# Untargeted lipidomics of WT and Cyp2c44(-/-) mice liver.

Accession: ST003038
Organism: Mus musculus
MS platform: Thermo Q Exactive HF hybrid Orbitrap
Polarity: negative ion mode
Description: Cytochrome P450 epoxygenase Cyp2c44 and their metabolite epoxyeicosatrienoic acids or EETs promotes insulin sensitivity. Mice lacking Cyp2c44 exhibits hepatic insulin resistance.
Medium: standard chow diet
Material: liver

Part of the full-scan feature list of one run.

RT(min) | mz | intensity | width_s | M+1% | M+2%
12.25 | 373.1879 | 1.4e5 | 107 | - | -
12.25 | 475.2194 | 1.4e5 | 24 | - | -
12.25 | 391.1989 | 1.3e5 | 22 | - | -
12.25 | 401.1828 | 1.3e5 | 76 | - | -
12.25 | 387.1673 | 1.3e5 | 65 | - | -
12.25 | 447.1882 | 1.3e5 | 33 | - | -
12.25 | 445.2455 | 1.2e5 | 20 | - | -
12.25 | 333.1567 | 1.2e5 | 104 | - | -
12.25 | 213.0385 | 1.1e5 | 19 | - | -
12.25 | 489.2353 | 1.1e5 | 20 | - | -
12.25 | 415.1987 | 1.1e5 | 51 | - | -
12.25 | 461.2043 | 1.1e5 | 22 | - | -
12.25 | 377.1831 | 1.0e5 | 20 | - | -
12.27 | 834.5309 | 3.1e5 | 13 | 50 | 20
12.27 | 231.0879 | 2.9e5 | 119 | - | -
12.27 | 403.1985 | 2.1e5 | 35 | 23 | -
12.27 | 287.1144 | 2.0e5 | 132 | - | -
12.27 | 810.5310 | 1.8e5 | 11 | 47 | -
12.27 | 317.1615 | 1.6e5 | 121 | - | -
12.27 | 333.1205 | 1.4e5 | 27 | - | -
12.27 | 403.1622 | 1.2e5 | 37 | - | -
12.27 | 242.9440 | 1.2e5 | 16 | - | -
12.27 | 331.1774 | 1.1e5 | 123 | - | -
12.54 | 291.0342 | 1.6e5 | 130 | - | -
12.56 | 501.1966 | 1.1e5 | 139 | - | -
12.78 | 443.1546 | 1.2e5 | 135 | - | -
14.00 | 200.1198 | 1.3e5 | 109 | - | -
14.34 | 225.0134 | 1.9e5 | 112 | - | -
14.34 | 401.1075 | 1.1e5 | 130 | - | -
14.55 | 255.1353 | 2.0e5 | 16 | 13 | -
14.87 | 281.2414 | 3.4e5 | 12 | 14 | -
